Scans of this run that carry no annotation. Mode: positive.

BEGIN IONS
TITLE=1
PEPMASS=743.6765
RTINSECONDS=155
170.0618 8
195.0844 10
204.0784 9
240.1341 12
268.1275 9
277.1447 10
337.1456 18
340.1565 7
354.1804 9
433.5255 9
483.2528 9
497.2101 11
578.3156 10
629.1456 8
680.3492 23
680.8436 15
687.7963 10
723.2715 8
727.2610 11
737.6655 23
738.6642 8
743.6734 100
END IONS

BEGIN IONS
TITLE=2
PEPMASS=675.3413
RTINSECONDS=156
84.0842 6
86.0918 8
129.1029 7
192.8951 7
237.1385 7
244.1341 13
256.0954 10
316.8261 6
332.8655 8
434.6841 7
459.2802 7
469.2258 7
495.2665 7
511.8635 7
519.2935 7
524.2164 11
528.8324 8
567.8165 7
631.3004 9
669.3594 8
672.1783 7
675.3466 100
END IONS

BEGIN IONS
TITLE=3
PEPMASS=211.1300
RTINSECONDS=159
153.0860 6
211.1321 100
END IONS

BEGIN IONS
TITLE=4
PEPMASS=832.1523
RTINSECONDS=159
126.0586 4
135.0121 4
158.0248 5
172.8816 3
185.0769 5
209.1187 5
211.0929 4
211.1320 100
212.1344 29
309.2035 3
354.0110 3
400.0029 4
530.9802 3
539.0239 5
625.0960 4
644.0198 11
645.0554 4
689.8832 4
748.8687 4
786.4058 4
797.4203 5
828.2573 4
END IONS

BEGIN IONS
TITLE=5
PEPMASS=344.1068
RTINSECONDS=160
120.0814 3
133.0990 4
149.0707 10
150.0734 5
162.0807 4
181.0392 5
183.1488 4
197.9499 3
198.0611 7
199.0560 4
210.0823 3
231.0212 3
241.0708 3
266.7280 3
271.1079 4
280.1166 4
281.0872 3
285.1355 5
296.0975 7
301.9260 4
309.7304 4
344.1052 100
END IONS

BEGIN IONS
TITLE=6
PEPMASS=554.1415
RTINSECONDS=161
84.0802 14
86.0989 13
142.9411 14
157.1018 11
179.0549 12
226.1169 11
281.1163 35
283.1229 11
294.1815 12
296.1440 42
360.1011 87
361.1041 40
378.1139 79
379.1115 17
380.0894 14
395.2241 12
404.0612 20
464.0953 11
508.6040 11
510.6747 14
522.7581 13
554.1438 100
END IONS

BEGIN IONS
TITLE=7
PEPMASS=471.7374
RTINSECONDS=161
86.0978 100
87.0936 4
110.0682 4
132.1030 65
159.0914 11
174.1295 3
245.1871 19
296.1536 13
297.1465 5
306.1291 5
324.1483 22
325.1546 7
326.6503 4
332.2198 4
341.1482 8
350.1567 4
383.6939 5
397.1859 8
397.6828 9
398.1934 4
453.1828 4
454.1976 4
END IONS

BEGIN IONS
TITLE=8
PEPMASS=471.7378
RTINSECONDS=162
86.0981 100
132.1024 51
133.1057 22
139.0745 14
169.0769 14
245.1870 67
267.1101 12
269.0751 11
279.1249 11
293.1565 11
296.1405 15
297.1659 22
306.1154 18
324.1423 40
325.1346 11
341.1415 10
369.1210 11
383.7028 12
388.1469 11
397.1943 11
425.1665 11
463.7311 13
END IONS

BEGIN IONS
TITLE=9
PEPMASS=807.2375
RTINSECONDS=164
233.0501 32
251.0582 24
277.0390 19
279.0912 15
301.0631 11
313.0549 31
471.1326 28
490.7128 12
507.1585 11
515.1235 100
516.1235 11
533.1298 86
534.1411 38
535.1393 16
551.1462 82
552.1484 39
554.1402 14
572.0718 11
623.0953 13
659.1361 12
659.6032 11
755.5781 12
END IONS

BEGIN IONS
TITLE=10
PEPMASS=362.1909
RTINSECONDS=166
79.0543 7
86.0994 4
90.9784 3
121.0897 6
146.0245 3
149.0737 10
150.0733 3
166.0850 6
184.0989 10
187.0255 4
196.0409 10
199.1307 6
204.9769 4
214.0557 21
261.0175 5
299.1658 3
311.9890 4
319.0389 4
322.8503 4
337.0745 5
360.1036 4
362.1896 100
END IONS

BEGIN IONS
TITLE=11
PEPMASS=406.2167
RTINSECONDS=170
114.1009 5
142.0195 5
149.1350 4
162.1344 4
170.0563 5
195.1377 10
196.1436 4
211.0889 4
229.1176 5
265.0825 4
283.1415 5
285.0097 4
287.1214 6
291.0059 5
305.0221 4
311.2070 5
313.0931 5
318.0741 4
325.1400 6
376.3145 5
394.1450 5
406.2191 100
END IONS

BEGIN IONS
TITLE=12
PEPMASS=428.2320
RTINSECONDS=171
89.0617 5
130.0665 5
133.0826 4
142.9274 4
145.0979 3
163.0031 5
188.1051 5
189.1055 3
190.0882 5
232.1345 5
253.1432 15
254.1434 7
255.2186 4
291.0273 4
299.1536 3
348.1260 4
350.0883 5
353.1675 3
391.0051 3
395.7290 5
425.7199 8
428.2289 100
END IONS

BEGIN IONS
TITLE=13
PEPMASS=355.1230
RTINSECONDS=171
93.0725 8
149.0747 27
150.0873 7
161.0733 6
185.0974 5
245.0697 5
254.1296 10
267.0490 4
267.1283 8
278.1295 6
279.1435 8
280.1400 3
282.1227 40
283.1170 5
288.8757 6
296.1401 8
297.1469 19
298.1527 4
309.1057 6
339.2635 3
353.0772 3
355.1233 100
END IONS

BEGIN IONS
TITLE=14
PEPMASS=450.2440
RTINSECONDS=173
132.0719 2
133.0849 5
134.9992 2
166.0968 2
193.0423 3
209.7709 2
210.1136 2
232.1277 2
255.2055 6
263.9830 2
275.1466 3
276.1590 3
323.0147 2
336.0357 3
374.8428 3
390.9864 2
391.0723 2
391.2385 1
419.2349 2
439.2475 2
448.2729 2
450.2422 100
END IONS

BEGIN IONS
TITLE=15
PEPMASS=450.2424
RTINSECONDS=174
80.0537 17
80.9481 9
89.0609 21
133.0862 20
134.0888 8
155.1017 23
156.0783 15
177.1124 39
199.1216 13
210.1171 9
223.1454 9
231.0967 10
257.1205 8
267.1815 10
276.1553 11
286.9300 11
318.8971 9
329.0970 14
365.8812 9
429.0350 11
448.0960 9
450.2460 100
END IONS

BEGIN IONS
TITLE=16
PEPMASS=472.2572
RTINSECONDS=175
142.9359 4
144.0767 10
159.0267 4
162.9900 4
188.1029 4
254.1504 4
258.9769 5
281.1491 3
287.6829 5
299.0859 3
303.1264 5
310.7622 4
312.0865 4
319.9735 3
323.8798 5
330.9619 3
333.0554 3
385.8528 4
432.8677 3
469.7437 6
470.7461 4
472.2567 100
END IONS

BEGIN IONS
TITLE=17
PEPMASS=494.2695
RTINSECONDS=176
133.0623 4
133.0874 6
159.1196 5
166.0909 9
167.1044 4
171.1145 6
177.1181 8
178.1144 5
233.0744 5
237.0446 4
254.9312 5
255.0439 5
287.1450 4
321.1866 7
367.0686 6
376.9510 4
399.1440 5
452.0660 4
469.1597 4
480.2400 4
492.2785 10
494.2690 100
END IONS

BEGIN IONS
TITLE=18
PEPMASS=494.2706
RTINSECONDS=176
89.0622 15
124.0796 7
133.0844 20
164.9246 19
166.9174 10
175.0941 7
203.0601 7
300.2140 7
305.1351 7
317.0926 7
319.1426 7
339.9232 7
359.1251 6
372.0914 10
394.3084 6
429.1681 7
446.1581 9
455.1095 7
490.8491 6
491.2575 7
492.2696 6
494.2697 100
END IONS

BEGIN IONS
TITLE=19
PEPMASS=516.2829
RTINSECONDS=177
89.0655 7
117.0978 3
133.0906 5
143.9419 3
166.0922 7
181.0830 6
226.9874 3
229.1974 3
232.1285 4
281.0547 4
299.1308 3
335.1328 3
337.2668 3
342.1483 3
351.1079 3
361.1254 4
448.0661 4
497.2280 3
505.2871 5
513.7714 3
514.2579 5
516.2836 100
END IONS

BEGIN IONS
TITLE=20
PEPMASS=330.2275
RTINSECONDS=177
98.9781 8
127.1120 25
131.0863 8
149.0744 28
150.0931 26
159.0000 8
172.9790 12
182.0616 36
242.1026 9
255.1216 9
265.1965 8
269.1284 10
280.1084 19
282.1092 10
284.1755 7
291.1193 11
295.1328 8
301.1026 8
312.0714 7
313.0917 14
328.1093 100
330.2300 43
END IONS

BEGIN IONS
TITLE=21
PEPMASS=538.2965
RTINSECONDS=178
133.0888 3
166.0959 6
204.9214 5
220.9342 4
222.1360 3
222.9493 3
231.1351 3
233.1310 4
255.1175 4
306.7679 4
308.6922 3
355.7698 4
361.0140 3
420.8449 3
434.9754 3
445.1042 4
448.9613 3
450.0161 4
460.9236 4
471.7936 4
503.0229 6
538.2950 100
END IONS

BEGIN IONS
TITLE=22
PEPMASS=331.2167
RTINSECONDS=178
81.0790 11
84.9632 16
120.0834 15
150.0927 11
155.0786 10
159.1142 13
161.1334 10
176.9570 12
182.0647 38
213.1120 11
239.1012 10
249.0046 15
253.2068 10
255.1118 19
257.1512 12
269.1287 13
271.1439 11
281.1139 13
282.0692 10
283.1053 23
301.2185 21
329.1141 100
END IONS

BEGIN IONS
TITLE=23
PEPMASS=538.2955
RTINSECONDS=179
83.0259 4
83.0526 5
130.0493 6
133.0837 9
166.0918 10
177.1137 6
199.1257 4
253.1947 5
331.2244 11
359.1873 6
361.0619 5
375.1283 5
378.1578 5
390.9740 6
404.0659 7
469.1798 5
481.0731 6
527.2993 6
528.3154 6
532.5862 5
535.8199 6
538.2958 100
END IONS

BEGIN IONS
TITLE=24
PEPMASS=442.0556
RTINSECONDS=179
136.0810 8
151.0787 14
151.1032 35
152.1049 11
158.9131 7
182.0643 100
215.1011 7
229.9787 6
254.1300 6
282.1238 12
291.1435 6
297.1461 15
298.1263 7
328.1206 23
339.9875 8
343.1441 8
359.1658 7
362.0959 50
363.1017 13
364.0909 8
375.0502 8
439.2719 7
END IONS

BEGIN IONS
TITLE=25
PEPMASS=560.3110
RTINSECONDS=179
133.0670 3
133.0886 4
164.9205 4
166.0923 5
199.0170 4
207.1181 4
217.0287 6
228.1395 4
320.1905 4
354.8315 4
367.9574 3
385.1581 4
419.1140 4
420.9753 7
455.1484 4
483.0919 4
499.0700 5
527.2968 4
546.3174 3
557.8115 4
558.3137 4
560.3119 100
END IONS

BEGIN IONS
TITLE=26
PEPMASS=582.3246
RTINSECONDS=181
89.0621 6
185.1292 5
188.1042 7
195.1511 5
218.0647 5
225.0945 6
244.1195 6
299.1401 9
343.1577 7
405.2316 8
415.0887 6
425.1235 6
452.2425 6
466.6765 7
491.5171 8
519.1917 6
543.0249 6
550.2380 7
568.2421 13
572.3326 7
579.2985 8
582.3224 100
END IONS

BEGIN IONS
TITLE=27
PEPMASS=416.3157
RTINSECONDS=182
181.0912 4
199.1110 2
213.0626 2
217.0361 3
223.0954 2
232.2054 2
235.1312 2
235.1511 3
242.1206 1
270.2360 1
271.1309 1
287.1440 2
288.1505 2
299.1403 21
300.1450 1
301.1170 2
331.1169 2
337.0968 2
351.1005 1
356.1189 2
397.1003 3
416.3167 100
END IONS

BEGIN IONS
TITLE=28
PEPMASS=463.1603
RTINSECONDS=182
90.0180 2
99.9874 2
131.0726 3
158.0848 3
171.0433 2
175.0776 3
186.1065 3
202.9240 3
203.0707 51
223.1889 3
253.1851 3
287.1285 19
287.8665 3
288.1581 100
289.1642 26
290.1711 7
329.1126 2
331.1767 3
332.9170 5
344.9778 3
437.7498 3
461.2150 3
END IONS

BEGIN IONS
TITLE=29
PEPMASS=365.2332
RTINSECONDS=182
120.0812 14
136.0761 16
137.0757 14
149.0705 14
150.0888 35
151.1025 24
152.0987 14
166.0860 29
167.0935 10
168.0997 25
169.1071 44
170.1125 9
195.0220 11
197.0421 8
213.1298 8
214.0492 8
298.1235 11
298.1552 9
299.1592 37
329.2201 14
347.2212 11
363.1183 100
END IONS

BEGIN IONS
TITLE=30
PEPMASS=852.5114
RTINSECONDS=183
310.1418 9
321.1420 4
328.1490 4
360.1108 4
372.8210 4
373.2515 5
384.1009 12
385.1041 6
386.0863 5
445.1630 4
491.2666 5
493.2337 4
638.4002 6
644.0137 4
679.5724 4
782.1172 4
784.2625 5
808.0904 5
816.1849 4
849.5970 5
850.2592 4
852.5149 100
END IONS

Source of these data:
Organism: Homo sapiens
Mass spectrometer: maXis
Preparation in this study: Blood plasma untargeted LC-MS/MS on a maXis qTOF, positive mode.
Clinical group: after antibiotics
Method: LC-MS/MS positive mode maXis
Material: blood plasma
Time: 360 min after dosing
Treatment: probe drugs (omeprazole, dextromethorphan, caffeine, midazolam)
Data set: INN - Drug Metabolism Blood
Tags: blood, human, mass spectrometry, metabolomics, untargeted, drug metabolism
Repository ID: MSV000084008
